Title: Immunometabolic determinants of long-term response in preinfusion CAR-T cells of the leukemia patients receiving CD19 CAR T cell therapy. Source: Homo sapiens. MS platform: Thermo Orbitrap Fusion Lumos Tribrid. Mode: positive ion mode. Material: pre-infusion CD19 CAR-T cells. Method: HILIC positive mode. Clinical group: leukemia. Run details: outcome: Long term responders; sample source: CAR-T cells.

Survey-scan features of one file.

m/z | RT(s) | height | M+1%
181.108 | 97 | 1.9e5 | -
277.191 | 97 | 1.6e5 | -
183.088 | 97 | 1.3e5 | -
220.133 | 97 | 1.3e5 | -
329.005 | 97 | 1.2e5 | -
142.061 | 97 | 1.1e5 | -
197.103 | 97 | 1.0e5 | -
82.065 | 97 | 1.0e5 | -
139.123 | 98 | 8.8e5 | -
112.087 | 98 | 7.5e5 | -
126.103 | 98 | 5.0e5 | -
178.109 | 98 | 3.5e5 | -
270.145 | 98 | 2.0e5 | -
123.062 | 98 | 1.2e5 | -
79.042 | 98 | 1.0e5 | -
212.165 | 99 | 6.5e5 | -
97.065 | 99 | 3.8e5 | -
311.185 | 99 | 1.1e5 | -
230.175 | 99 | 3.2e5 | -
230.004 | 99 | 1.7e5 | -
227.128 | 99 | 1.3e5 | -
335.295 | 99 | 1.3e5 | -
396.979 | 99 | 1.1e5 | -
137.046 | 99 | 1.0e5 | -
124.052 | 100 | 7.9e5 | -
206.139 | 100 | 5.1e5 | -
168.982 | 100 | 2.1e5 | -
275.095 | 100 | 1.6e5 | -
392.228 | 100 | 1.1e5 | -
195.102 | 100 | 1.1e5 | -
180.175 | 100 | 1.1e5 | -
227.176 | 100 | 8.7e5 | 15
285.228 | 100 | 1.4e5 | -
345.216 | 101 | 1.1e5 | -
136.087 | 101 | 1.3e6 | -
112.087 | 101 | 1.1e6 | -
125.071 | 101 | 8.7e5 | -
202.108 | 101 | 8.0e5 | -
151.098 | 101 | 7.6e5 | -
137.082 | 101 | 7.3e5 | -
126.102 | 101 | 7.0e5 | -
115.050 | 101 | 6.3e5 | -
109.076 | 101 | 5.8e5 | -
145.097 | 101 | 5.5e5 | -
138.066 | 101 | 4.9e5 | -
165.113 | 101 | 4.7e5 | -
141.066 | 101 | 4.0e5 | -
166.097 | 101 | 3.9e5 | -
158.092 | 101 | 3.7e5 | -
135.079 | 101 | 3.7e5 | -
108.056 | 101 | 3.4e5 | -
139.075 | 101 | 3.3e5 | -
72.044 | 101 | 3.1e5 | -
216.124 | 101 | 3.1e5 | -
126.066 | 101 | 2.9e5 | -
100.039 | 101 | 2.5e5 | -
154.098 | 101 | 2.4e5 | -
123.050 | 101 | 2.3e5 | -
241.119 | 101 | 1.4e5 | -
156.077 | 102 | 1.8e5 | -
178.282 | 103 | 3.8e5 | -
288.039 | 103 | 1.6e5 | -
97.065 | 103 | 3.8e5 | -
254.018 | 103 | 2.0e5 | -
701.559 | 103 | 1.6e5 | -
733.556 | 103 | 1.1e5 | -
111.080 | 104 | 2.4e5 | -
214.988 | 104 | 1.2e5 | -
140.082 | 104 | 1.4e6 | -
122.071 | 104 | 1.3e6 | -
151.098 | 104 | 5.7e5 | -
97.065 | 105 | 3.5e5 | -
443.269 | 105 | 2.4e5 | -
195.138 | 106 | 2.0e5 | -
227.212 | 106 | 1.5e5 | -
152.071 | 107 | 2.7e5 | -
415.153 | 107 | 1.4e5 | -
260.149 | 107 | 1.2e5 | -
169.966 | 107 | 1.1e5 | -
112.076 | 107 | 1.2e5 | -
76.039 | 108 | 5.3e5 | -
101.035 | 108 | 4.6e5 | -
97.065 | 108 | 4.1e5 | -
96.056 | 108 | 4.0e5 | -
138.066 | 108 | 3.8e5 | -
126.066 | 108 | 3.3e5 | -
167.093 | 108 | 3.1e5 | -
165.077 | 108 | 3.1e5 | -
216.124 | 108 | 2.2e5 | -
125.082 | 108 | 2.0e5 | -
142.098 | 108 | 2.0e5 | -
443.261 | 108 | 2.0e5 | -
84.044 | 108 | 1.3e5 | -
171.113 | 108 | 1.1e5 | -
251.128 | 108 | 1.1e5 | -
413.186 | 109 | 2.2e5 | -
179.107 | 109 | 2.0e5 | -
280.264 | 109 | 1.1e5 | -
112.087 | 109 | 1.2e6 | -
136.087 | 109 | 1.0e6 | -
149.082 | 109 | 8.8e5 | -
151.098 | 109 | 8.2e5 | -
126.103 | 109 | 7.9e5 | -
138.103 | 109 | 6.9e5 | -
137.082 | 109 | 6.9e5 | -
190.109 | 109 | 5.7e5 | -
165.113 | 109 | 5.4e5 | -
145.097 | 109 | 5.0e5 | -
178.109 | 109 | 4.7e5 | -
178.283 | 109 | 4.3e5 | -
175.098 | 109 | 4.3e5 | -
86.084 | 109 | 4.2e5 | -
204.124 | 109 | 4.0e5 | -
177.113 | 109 | 3.9e5 | -
84.056 | 109 | 3.6e5 | -
107.060 | 109 | 3.5e5 | -
148.087 | 109 | 3.4e5 | -
176.093 | 109 | 3.4e5 | -
154.098 | 109 | 3.1e5 | -
120.056 | 109 | 3.0e5 | -
188.093 | 109 | 3.0e5 | -
229.120 | 109 | 2.8e5 | -
150.103 | 109 | 2.7e5 | -
217.120 | 109 | 2.6e5 | -
192.124 | 109 | 2.6e5 | -
182.092 | 109 | 2.3e5 | -
184.108 | 109 | 2.2e5 | -
121.076 | 109 | 1.8e5 | -
162.103 | 109 | 1.7e5 | -
142.061 | 109 | 1.6e5 | -
167.129 | 109 | 1.4e5 | -
139.098 | 109 | 1.4e5 | -
352.142 | 109 | 1.1e5 | -
114.091 | 110 | 1.0e6 | -
115.086 | 110 | 1.0e6 | -
116.107 | 110 | 2.8e5 | -
217.105 | 110 | 1.7e5 | -
137.071 | 110 | 1.7e5 | -
316.321 | 110 | 1.6e5 | -
398.237 | 110 | 1.5e5 | -
473.207 | 110 | 1.4e5 | -
203.220 | 110 | 1.4e5 | -
90.091 | 110 | 1.3e5 | -
177.127 | 110 | 1.1e5 | -
110.807 | 110 | 1.1e5 | -
294.101 | 110 | 1.1e5 | -
574.912 | 111 | 1.1e5 | -
83.060 | 112 | 1.6e6 | -
211.993 | 112 | 2.7e5 | -
285.971 | 112 | 1.2e5 | -
216.159 | 112 | 1.1e5 | -
75.100 | 113 | 1.1e6 | -
123.100 | 113 | 9.0e5 | -
198.149 | 113 | 5.2e5 | -
141.091 | 113 | 1.4e5 | -
158.081 | 113 | 1.4e5 | -
209.117 | 113 | 1.2e5 | -
169.170 | 113 | 1.0e5 | -
228.160 | 113 | 1.0e5 | -
113.107 | 113 | 8.8e5 | -
228.020 | 113 | 3.5e5 | -
210.009 | 113 | 3.1e5 | -
214.123 | 113 | 1.3e5 | -
239.128 | 113 | 1.1e5 | -
438.989 | 113 | 1.1e5 | -
178.283 | 114 | 4.1e5 | -
180.982 | 114 | 1.1e5 | -
161.082 | 115 | 9.4e5 | -
112.087 | 115 | 8.7e5 | -
149.082 | 115 | 8.6e5 | -
137.082 | 115 | 8.2e5 | -
125.071 | 115 | 7.4e5 | -
202.108 | 115 | 6.9e5 | -
138.103 | 115 | 6.0e5 | -
151.098 | 115 | 5.9e5 | -
126.103 | 115 | 5.7e5 | -
76.039 | 115 | 5.2e5 | -
135.080 | 115 | 4.9e5 | -
150.103 | 115 | 4.5e5 | -
138.066 | 115 | 4.3e5 | -
165.077 | 115 | 4.3e5 | -
190.109 | 115 | 4.1e5 | -
177.113 | 115 | 3.8e5 | -
126.066 | 115 | 3.5e5 | -
178.109 | 115 | 2.6e5 | -
82.065 | 115 | 1.7e5 | -
115.086 | 116 | 8.3e5 | -
97.065 | 116 | 3.7e5 | -
340.260 | 116 | 3.5e5 | -
288.290 | 116 | 2.2e5 | -
111.080 | 116 | 1.8e5 | -
788.613 | 116 | 1.5e5 | -
211.011 | 116 | 1.3e5 | -
194.005 | 116 | 1.1e5 | -
169.002 | 116 | 1.1e5 | -
185.092 | 116 | 1.1e5 | -
209.013 | 117 | 4.8e5 | -
124.052 | 117 | 4.5e5 | -
388.254 | 117 | 3.4e5 | -
300.290 | 117 | 1.9e5 | -
330.264 | 117 | 1.2e5 | -
151.975 | 117 | 1.2e5 | -
316.176 | 117 | 1.1e5 | -
161.082 | 118 | 1.3e6 | -
202.108 | 118 | 1.1e6 | -
135.079 | 118 | 5.4e5 | -
120.056 | 118 | 5.0e5 | -
216.124 | 118 | 3.9e5 | -
129.066 | 118 | 2.3e5 | -
241.119 | 118 | 1.9e5 | -
178.086 | 118 | 1.5e5 | -
114.055 | 118 | 1.3e5 | -
174.149 | 119 | 8.3e5 | -
196.144 | 119 | 2.7e5 | -
126.111 | 119 | 2.3e5 | -
121.076 | 119 | 1.9e5 | -
156.138 | 119 | 1.9e5 | -
387.170 | 119 | 1.8e5 | -
155.974 | 119 | 1.5e5 | -
429.217 | 119 | 1.1e5 | -
208.021 | 119 | 1.1e5 | -
230.140 | 119 | 1.0e5 | -
115.087 | 120 | 8.9e5 | -
111.055 | 120 | 3.5e5 | -
117.066 | 120 | 2.5e5 | -
112.087 | 120 | 1.1e6 | -
126.102 | 120 | 9.6e5 | -
111.092 | 120 | 7.9e5 | -
125.071 | 120 | 7.6e5 | -
138.103 | 120 | 7.3e5 | -
151.098 | 120 | 7.1e5 | -
138.066 | 120 | 6.1e5 | -
101.035 | 120 | 5.7e5 | -
112.050 | 120 | 5.7e5 | -
115.050 | 120 | 5.5e5 | -
76.039 | 120 | 5.5e5 | -
86.084 | 120 | 5.4e5 | -
167.093 | 120 | 5.4e5 | -
145.097 | 120 | 5.2e5 | -
109.076 | 120 | 5.0e5 | -
153.114 | 120 | 4.8e5 | -
166.097 | 120 | 4.7e5 | -
107.060 | 120 | 4.5e5 | -
165.113 | 120 | 4.4e5 | -
119.081 | 120 | 4.3e5 | -
141.066 | 120 | 3.9e5 | -
84.056 | 120 | 3.9e5 | -
126.066 | 120 | 3.3e5 | -
128.118 | 120 | 3.1e5 | -
176.093 | 120 | 2.5e5 | -
231.135 | 120 | 1.7e5 | -
82.065 | 120 | 1.7e5 | -
142.097 | 120 | 1.6e5 | -
139.098 | 120 | 1.5e5 | -
329.005 | 120 | 1.5e5 | -
167.081 | 120 | 1.4e5 | -
125.082 | 121 | 3.4e5 | -
149.095 | 121 | 2.7e5 | -
162.103 | 121 | 1.4e5 | -
79.042 | 121 | 1.4e5 | -
327.008 | 121 | 1.3e5 | -
272.149 | 121 | 1.0e5 | -
193.002 | 122 | 1.2e6 | -
207.018 | 122 | 1.2e6 | -
253.021 | 122 | 8.1e5 | -
194.997 | 122 | 5.0e5 | -
178.284 | 122 | 3.8e5 | -
111.080 | 122 | 2.0e5 | -
113.046 | 122 | 1.8e5 | -
577.519 | 122 | 1.3e5 | -
126.972 | 122 | 1.2e5 | -
164.107 | 122 | 1.2e5 | -
228.232 | 123 | 3.8e5 | -
432.280 | 123 | 3.7e5 | -
417.208 | 123 | 1.2e5 | -
165.991 | 123 | 7.9e5 | -
298.097 | 123 | 3.6e5 | -
179.118 | 123 | 2.1e5 | -
267.159 | 123 | 1.5e5 | -
211.133 | 123 | 1.5e5 | -
368.316 | 123 | 1.3e5 | -
338.146 | 123 | 1.3e5 | -
178.986 | 124 | 2.4e5 | -
443.197 | 124 | 2.2e5 | -
124.052 | 124 | 4.6e5 | -
326.378 | 124 | 1.7e5 | -
112.087 | 125 | 7.3e5 | -
151.098 | 125 | 5.4e5 | -
103.087 | 125 | 3.5e5 | -
126.066 | 125 | 2.2e5 | -
122.071 | 126 | 1.5e6 | -
140.082 | 126 | 1.4e6 | -
149.082 | 126 | 8.1e5 | -
136.087 | 126 | 7.6e5 | -
161.082 | 126 | 6.0e5 | -
126.103 | 126 | 5.1e5 | -
137.082 | 126 | 4.9e5 | -
145.097 | 126 | 4.8e5 | -
138.066 | 126 | 3.2e5 | -
166.097 | 126 | 2.3e5 | -
214.109 | 126 | 1.8e5 | -
156.077 | 126 | 1.7e5 | -
142.098 | 126 | 1.5e5 | -
113.107 | 127 | 9.6e5 | -
97.065 | 127 | 3.8e5 | -
169.170 | 127 | 1.2e5 | -
476.306 | 127 | 2.7e5 | -
194.005 | 127 | 1.1e5 | -
396.979 | 127 | 1.0e5 | -
123.080 | 128 | 9.1e5 | -
123.100 | 128 | 8.4e5 | -
124.052 | 128 | 5.7e5 | -
250.025 | 128 | 4.4e5 | -
178.285 | 128 | 3.8e5 | -
282.279 | 128 | 3.0e5 | -
111.080 | 128 | 2.4e5 | -
397.963 | 128 | 2.1e5 | -
165.983 | 128 | 1.7e5 | -
99.044 | 128 | 1.6e5 | -
169.966 | 128 | 1.5e5 | -
165.091 | 128 | 1.5e5 | -
499.296 | 128 | 1.5e5 | -
155.107 | 128 | 1.4e5 | -
339.345 | 128 | 1.4e5 | -
361.961 | 128 | 1.4e5 | -
196.126 | 128 | 1.1e5 | -
456.244 | 128 | 1.1e5 | -
236.165 | 128 | 1.1e5 | -
114.091 | 128 | 8.5e5 | 9
81.045 | 130 | 1.3e6 | -
109.065 | 130 | 1.6e5 | -
302.196 | 130 | 1.1e5 | -
101.079 | 130 | 1.6e5 | -
438.990 | 130 | 1.1e5 | -
110.071 | 131 | 1.2e6 | -
112.087 | 131 | 4.7e5 | -
126.103 | 131 | 3.4e5 | -
438.379 | 131 | 1.1e5 | -
115.086 | 132 | 9.7e5 | -
332.331 | 132 | 2.4e5 | -
180.102 | 132 | 2.0e5 | -
520.333 | 132 | 1.9e5 | -
248.096 | 132 | 1.1e5 | -
198.112 | 132 | 1.1e5 | -
178.284 | 132 | 3.3e5 | -
208.999 | 132 | 1.7e5 | -
122.100 | 132 | 1.3e5 | -
105.070 | 132 | 1.2e5 | -
250.988 | 133 | 2.1e5 | -
183.102 | 133 | 1.9e5 | -
113.107 | 133 | 9.2e5 | -
244.155 | 133 | 1.3e5 | -
200.128 | 133 | 1.3e5 | -
348.202 | 133 | 1.2e5 | -
580.361 | 133 | 1.1e5 | -
283.154 | 133 | 1.1e5 | -
365.145 | 133 | 1.1e5 | -
280.119 | 133 | 1.1e5 | -
246.110 | 133 | 1.1e5 | -
684.203 | 133 | 1.1e5 | -
202.109 | 134 | 9.2e5 | -
485.280 | 134 | 6.1e5 | 33
208.154 | 134 | 2.1e5 | -
496.340 | 134 | 1.4e5 | -
152.057 | 134 | 1.2e5 | -
188.128 | 134 | 1.1e5 | -
228.124 | 134 | 1.1e5 | -
163.098 | 135 | 1.6e6 | -
140.082 | 135 | 1.6e6 | -
122.071 | 135 | 1.3e6 | -
95.060 | 135 | 1.2e6 | -
112.087 | 135 | 8.5e5 | -
136.087 | 135 | 8.2e5 | -
149.082 | 135 | 6.4e5 | -
151.098 | 135 | 5.6e5 | -
161.082 | 135 | 5.1e5 | -
126.102 | 135 | 4.9e5 | -
76.039 | 135 | 4.8e5 | -
96.056 | 135 | 4.6e5 | -
119.082 | 135 | 4.5e5 | -
138.103 | 135 | 4.2e5 | -
96.068 | 135 | 3.5e5 | -
175.098 | 135 | 3.4e5 | -
167.093 | 135 | 3.3e5 | -
153.113 | 135 | 3.0e5 | -
165.077 | 135 | 3.0e5 | -
148.087 | 135 | 2.9e5 | -
84.056 | 135 | 2.7e5 | -
188.093 | 135 | 2.3e5 | -
152.082 | 135 | 2.2e5 | -
181.109 | 135 | 2.0e5 | -
100.039 | 135 | 1.7e5 | -
183.088 | 135 | 1.6e5 | -
182.092 | 135 | 1.5e5 | -
214.108 | 135 | 1.3e5 | -
612.183 | 135 | 1.3e5 | -
415.153 | 136 | 1.3e5 | -
117.102 | 137 | 1.6e5 | -
146.980 | 137 | 3.9e5 | -
144.982 | 138 | 8.6e5 | -
